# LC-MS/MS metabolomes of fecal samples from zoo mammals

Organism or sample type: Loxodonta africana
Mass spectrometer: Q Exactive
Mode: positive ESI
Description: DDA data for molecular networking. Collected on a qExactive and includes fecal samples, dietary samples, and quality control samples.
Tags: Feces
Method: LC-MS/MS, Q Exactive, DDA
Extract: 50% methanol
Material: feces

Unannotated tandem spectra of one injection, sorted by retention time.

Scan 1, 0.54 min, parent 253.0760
>20%: 161.0294 / 234.9609
5-20%: 133.0348 / 207.0710 / 216.9503
<5%: 179.0405

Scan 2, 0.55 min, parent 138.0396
>20%: 56.9651 / 84.9597 / 133.0347
5-20%: 102.9701 / 115.0241

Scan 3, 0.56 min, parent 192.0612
>20%: 128.0192
5-20%: 110.0086 / 146.0298 / 164.9842
<5%: 100.0243 / 151.0354

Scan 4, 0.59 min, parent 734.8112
>20%: 80.9478 / 82.9448 / 90.9765 / 96.9217 / 98.9189 / 112.8956 / 114.8930 / 158.9640 / 208.8908 / 216.9225 / 218.9194 / 226.9511
5-20%: 122.9245 / 206.8943 / 210.8879 / 232.8965 / 266.8494 / 268.8450

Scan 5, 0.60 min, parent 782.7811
>20%: 80.9478 / 96.9217 / 98.9188 / 112.8956 / 114.8930 / 216.9222
5-20%: 82.9447 / 90.9767 / 198.8625 / 206.8939 / 208.8905 / 218.9194 / 222.8672 / 224.8651 / 256.8202 / 258.8172 / 266.8489 / 272.7949

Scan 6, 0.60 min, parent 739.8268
>20%: 80.9478 / 96.9218 / 98.9188 / 112.8957 / 114.8930 / 254.8230
5-20%: 82.9448 / 90.9767 / 116.8909 / 196.8653 / 198.8624 / 206.8934 / 216.9222 / 222.8675 / 232.8965 / 234.8937 / 256.8208 / 272.7953

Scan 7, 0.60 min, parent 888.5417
>20%: 96.9217 / 98.9189 / 112.8957 / 114.8931
5-20%: 80.9479 / 206.8938 / 208.8905 / 256.8194 / 258.8169 / 270.7976 / 272.7948 / 274.7935 / 286.7725
<5%: 82.9449 / 254.8241

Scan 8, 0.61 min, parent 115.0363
>20%: 58.0654 / 87.0917 / 115.0365
5-20%: 56.0498
<5%: 83.9406

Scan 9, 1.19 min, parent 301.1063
>20%: 203.0000 / 221.0106
5-20%: 221.0871
<5%: 222.0144 / 283.0443

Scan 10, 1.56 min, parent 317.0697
>20%: 219.0539 / 237.0644 / 243.0341 / 317.0708
5-20%: 163.0276 / 168.9973 / 187.0081 / 213.0236 / 269.0501
<5%: 199.0078 / 211.0079 / 225.0229 / 229.0195 / 242.0386

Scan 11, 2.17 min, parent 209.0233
>20%: 146.9738 / 164.9845 / 169.9898
5-20%: 111.9843 / 113.9638 / 135.0233 / 136.0265 / 174.0425 / 188.0000

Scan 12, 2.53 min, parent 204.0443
>20%: 145.0076 / 163.0179 / 181.0285
5-20%: 81.0005 / 121.9579 / 133.0075 / 151.0182 / 168.1382 / 186.1485
<5%: 139.9821

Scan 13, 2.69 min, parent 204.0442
>20%: 145.0076 / 163.0179 / 181.0286
5-20%: 121.9579 / 139.9820 / 145.0647 / 151.0182
<5%: 81.0005 / 133.0075

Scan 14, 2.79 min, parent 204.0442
>20%: 145.0076 / 163.0179 / 181.0286
5-20%: 121.9580 / 139.9820 / 151.0182
<5%: 81.0006 / 133.0075

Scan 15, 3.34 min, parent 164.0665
>20%: 100.0243 / 115.0866 / 118.0349
5-20%: 82.0138 / 105.0335 / 121.9579 / 123.0401 / 123.9548 / 149.0121
<5%: 131.0016 / 141.0509

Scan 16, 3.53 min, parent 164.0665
>20%: 100.0243 / 115.0866 / 118.0349
5-20%: 82.0138 / 105.0335 / 121.9579 / 123.0401 / 123.9547 / 149.0121
<5%: 131.0016 / 141.0510 / 164.0693

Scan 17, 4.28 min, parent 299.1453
>20%: 299.1458
5-20%: 81.0698 / 95.0855 / 99.0805 / 109.0646 / 117.0553 / 121.1008 / 123.0809 / 207.1376 / 218.8296 / 225.1110 / 234.0391 / 234.9832
<5%: 107.0858 / 110.9396 / 147.1162 / 189.0731 / 210.0882

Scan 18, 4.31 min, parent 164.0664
>20%: 100.0242 / 118.0348
5-20%: 82.0137 / 105.0335 / 115.0865 / 121.9578 / 123.0402 / 123.9548 / 141.0507 / 149.0121

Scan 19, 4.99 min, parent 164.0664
>20%: 100.0243 / 118.0349
5-20%: 82.0138 / 105.0335 / 115.0866 / 121.9579 / 123.0403 / 141.0509 / 149.0123
<5%: 123.9548

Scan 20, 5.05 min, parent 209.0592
>20%: 84.9597 / 125.9862 / 135.0232 / 143.9968 / 209.0595
5-20%: 102.9702 / 123.0230 / 125.9535 / 153.0337 / 173.0387

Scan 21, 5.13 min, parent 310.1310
>20%: 81.0700 / 95.0852 / 287.1161 / 310.1334
5-20%: 305.8589

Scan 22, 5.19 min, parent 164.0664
>20%: 100.0243 / 115.0866 / 118.0349
5-20%: 82.0138 / 105.0335 / 121.9578 / 123.0403 / 141.0507 / 149.0121
<5%: 123.9547 / 131.0017 / 132.0494

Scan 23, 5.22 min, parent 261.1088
>20%: 261.1093
5-20%: 172.9532
<5%: 79.0541 / 81.9793 / 93.0698 / 113.0709 / 116.0707 / 136.0770 / 149.0123 / 186.9863 / 190.9633 / 219.0978 / 223.0479

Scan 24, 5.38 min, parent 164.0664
>20%: 82.0137 / 100.0242 / 118.0348
5-20%: 105.0335 / 115.0865 / 121.9578 / 123.0401 / 149.0121
<5%: 107.0490 / 123.9548 / 141.0508

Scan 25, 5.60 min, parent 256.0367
>20%: 113.0709 / 171.0218 / 187.0162 / 189.0319 / 195.1378 / 209.0538 / 215.0117 / 233.0208
5-20%: 132.9026 / 139.0750 / 170.0245 / 191.0432 / 192.0455 / 205.0275 / 212.0479 / 214.9745 / 232.9825
<5%: 170.0877

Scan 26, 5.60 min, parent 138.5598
>20%: 56.9651
5-20%: 55.9347 / 84.0150 / 97.9912 / 113.0413 / 121.0396 / 128.9507
<5%: 104.0363

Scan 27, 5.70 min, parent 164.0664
>20%: 100.0242 / 118.0348
5-20%: 82.0137 / 105.0334 / 115.0866 / 121.9578 / 123.0401 / 141.0508 / 149.0120

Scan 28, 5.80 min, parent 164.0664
>20%: 82.0138 / 100.0243 / 118.0349
5-20%: 105.0334 / 115.0866 / 121.9578 / 123.0402 / 141.0506 / 149.0122

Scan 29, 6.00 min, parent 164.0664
>20%: 100.0242 / 118.0348
5-20%: 82.0137 / 105.0335 / 115.0866 / 121.9577 / 123.0402 / 141.0507 / 149.0122
<5%: 123.9547

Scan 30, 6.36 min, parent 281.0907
>20%: 199.0388 / 217.0495
5-20%: 84.9597 / 235.0600 / 240.0654
